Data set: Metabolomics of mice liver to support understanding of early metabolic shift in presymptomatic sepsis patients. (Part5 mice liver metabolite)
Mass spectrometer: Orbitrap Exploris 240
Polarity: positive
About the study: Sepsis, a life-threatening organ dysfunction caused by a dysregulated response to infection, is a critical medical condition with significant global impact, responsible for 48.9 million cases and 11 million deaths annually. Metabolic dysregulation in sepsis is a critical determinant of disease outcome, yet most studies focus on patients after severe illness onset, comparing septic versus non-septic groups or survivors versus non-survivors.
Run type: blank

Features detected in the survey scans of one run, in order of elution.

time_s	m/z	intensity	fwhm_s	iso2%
793	269.211	7.3e4	25	-
793	241.180	5.5e4	8	-
793	335.279	5.3e4	8	-
793	471.796	6.8e4	10	-
794	452.395	2.0e5	8	-
794	143.107	6.6e4	18	-
794	121.954	6.2e4	13	-
794	455.288	5.8e4	5	-
795	467.301	7.2e4	7	-
795	112.039	6.8e4	34	-
795	760.463	6.0e4	5	-
795	114.055	5.6e4	6	-
795	150.112	6.7e4	30	-
795	207.159	6.7e4	23	-
795	237.221	6.3e4	15	-
795	684.203	6.0e4	6	-
795	230.183	5.6e4	6	-
795	192.008	5.6e4	5	-
795	285.206	5.2e4	7	-
796	584.473	2.5e5	10	-
796	608.385	7.3e4	7	-
796	320.920	7.0e4	27	-
796	350.326	6.5e4	10	-
796	343.296	5.8e4	5	-
797	181.987	7.1e4	16	-
797	197.117	6.7e4	16	-
797	256.300	6.3e4	12	-
797	538.539	6.0e4	8	-
797	202.144	5.8e4	5	-
797	422.311	5.6e4	13	-
797	369.384	8.8e4	17	-
797	197.154	7.6e4	80	-
797	587.868	6.7e4	7	-
797	719.703	6.1e4	17	-
797	142.123	5.8e4	7	-
797	246.243	5.3e4	7	-
797	88.087	5.2e4	5	-
798	397.271	7.3e4	5	-
799	491.309	1.0e5	44	-
799	570.457	7.2e4	14	-
799	148.097	7.0e4	34	-
799	157.084	6.8e4	18	-
799	540.447	2.7e5	11	-
799	249.206	8.2e4	16	-
799	448.350	7.1e4	25	-
799	481.891	6.8e4	16	-
799	270.279	5.0e4	7	-
800	470.812	8.2e4	10	-
800	512.415	7.7e4	9	-
800	380.337	6.6e4	19	-
801	469.329	5.4e4	12	-
801	573.359	7.6e4	7	-
801	177.956	7.3e4	28	-
801	193.159	7.0e4	20	-
801	206.988	6.4e4	12	-
801	513.416	6.2e4	16	-
802	496.421	2.9e5	11	-
802	521.829	7.3e4	5	-
802	532.710	6.2e4	11	-
802	121.954	6.0e4	6	-
803	467.301	8.4e4	14	-
803	446.802	6.3e4	20	-
803	97.101	6.0e4	9	-
803	119.086	5.8e4	10	-
803	760.464	4.8e4	5	-
803	278.246	7.0e4	12	-
803	804.489	6.6e4	3	-
803	336.326	6.6e4	7	-
803	313.178	5.7e4	8	-
804	187.096	7.2e4	7	-
804	285.206	6.6e4	7	-
804	347.125	5.6e4	9	-
804	175.036	4.8e4	6	-
805	127.075	7.8e4	43	-
805	96.044	7.0e4	5	-
805	150.112	6.6e4	5	-
805	348.311	6.5e4	11	-
805	148.973	5.8e4	7	-
806	408.368	1.1e5	24	-
806	612.468	9.0e4	7	-
806	402.357	6.6e4	7	-
806	229.143	6.3e4	28	-
806	297.242	6.1e4	6	-
806	469.329	5.5e4	6	-
806	269.174	5.2e4	8	-
807	470.812	1.1e5	4	-
807	535.335	7.8e4	35	-
807	143.070	7.3e4	21	-
807	337.271	6.5e4	8	-
807	431.777	5.8e4	20	-
807	452.395	2.6e5	9	-
807	565.854	7.4e4	8	-
807	439.379	6.6e4	22	-
807	619.527	6.4e4	7	-
807	311.294	6.1e4	8	-
807	391.342	5.8e4	4	-
807	700.426	5.0e4	4	-
808	472.780	7.4e4	47	-
808	187.133	6.2e4	5	-
808	253.946	5.5e4	7	-
809	153.127	8.7e4	55	-
809	289.274	7.6e4	69	-
809	141.001	6.2e4	8	-
809	608.385	5.9e4	4	-
809	197.117	7.2e4	13	-
809	315.134	6.7e4	6	-
809	257.248	6.6e4	10	-
809	246.178	6.6e4	23	-
810	568.442	1.1e5	15	-
810	70.073	7.2e4	37	-
810	533.341	6.8e4	7	-
810	350.326	6.5e4	9	-
810	106.086	6.5e4	9	-
810	207.174	6.2e4	4	-
811	319.284	8.6e4	24	-
811	129.048	6.2e4	9	-
811	244.227	6.2e4	16	-
811	67.054	5.8e4	7	-
811	215.126	5.7e4	17	-
811	423.274	5.4e4	3	-
811	376.818	5.4e4	7	-
811	556.442	5.3e4	8	-
812	427.391	1.9e5	6	-
812	97.101	7.6e4	11	-
812	237.221	6.8e4	13	-
812	131.961	2.8e5	3	-
812	181.987	1.7e5	3	-
812	517.778	1.6e5	13	-
812	152.969	1.5e5	9	-
812	148.977	1.4e5	5	-
812	579.361	9.4e4	32	-
812	89.964	8.9e4	18	-
812	313.310	8.8e4	57	-
812	127.112	8.0e4	49	-
812	320.920	7.7e4	8	-
812	123.055	6.9e4	11	-
812	326.147	6.6e4	12	-
812	88.087	6.2e4	7	-
813	258.214	8.8e4	156	-
813	125.032	7.4e4	27	-
813	554.411	5.9e4	6	-
814	303.289	1.2e5	11	-
814	595.372	6.9e4	11	-
814	135.102	7.3e4	32	-
814	163.075	7.2e4	20	-
815	528.768	6.3e4	5	-
815	328.012	6.0e4	9	-
816	143.070	8.7e4	47	-
816	508.457	6.2e4	5	-
816	369.384	6.1e4	15	-
816	87.077	2.5e5	49	-
816	524.416	1.2e5	15	-
816	103.050	7.0e4	30	-
816	549.507	6.6e4	5	-
816	347.125	6.3e4	10	-
816	440.268	6.1e4	9	-
816	158.118	5.8e4	10	-
817	760.463	6.6e4	9	-
817	469.329	6.1e4	7	-
818	135.969	6.6e4	12	-
818	193.159	5.9e4	14	-
818	614.484	5.3e4	5	-
818	631.392	9.5e4	68	-
818	702.213	7.4e4	7	-
818	106.086	7.1e4	15	-
818	215.164	5.5e4	7	-
819	245.051	7.7e4	6	-
820	716.552	8.2e4	6	-
820	199.133	7.5e4	43	-
820	215.126	6.3e4	40	-
820	291.195	9.2e4	71	-
820	477.301	7.3e4	24	-
820	716.437	7.0e4	5	-
820	73.969	6.0e4	10	-
820	422.311	5.4e4	11	-
820	522.597	5.3e4	6	-
820	700.261	5.2e4	6	-
820	233.175	5.2e4	4	-
821	480.390	1.0e5	10	-
821	154.123	6.1e4	27	-
822	270.279	8.4e4	22	-
822	249.206	7.8e4	61	-
822	230.183	7.7e4	17	-
822	313.178	7.6e4	5	-
822	206.988	7.3e4	15	-
822	573.359	6.7e4	8	-
822	326.147	6.7e4	11	-
822	237.221	5.6e4	6	-
822	225.185	6.7e4	18	-
822	481.891	6.4e4	11	-
822	744.453	5.6e4	7	-
823	601.374	7.9e4	21	-
823	244.227	6.9e4	23	-
823	207.174	6.7e4	12	-
823	257.247	6.7e4	16	-
823	93.070	5.5e4	11	-
823	125.107	5.2e4	5	-
824	366.373	2.7e5	32	-
824	672.526	1.1e5	7	-
824	175.036	6.1e4	17	-
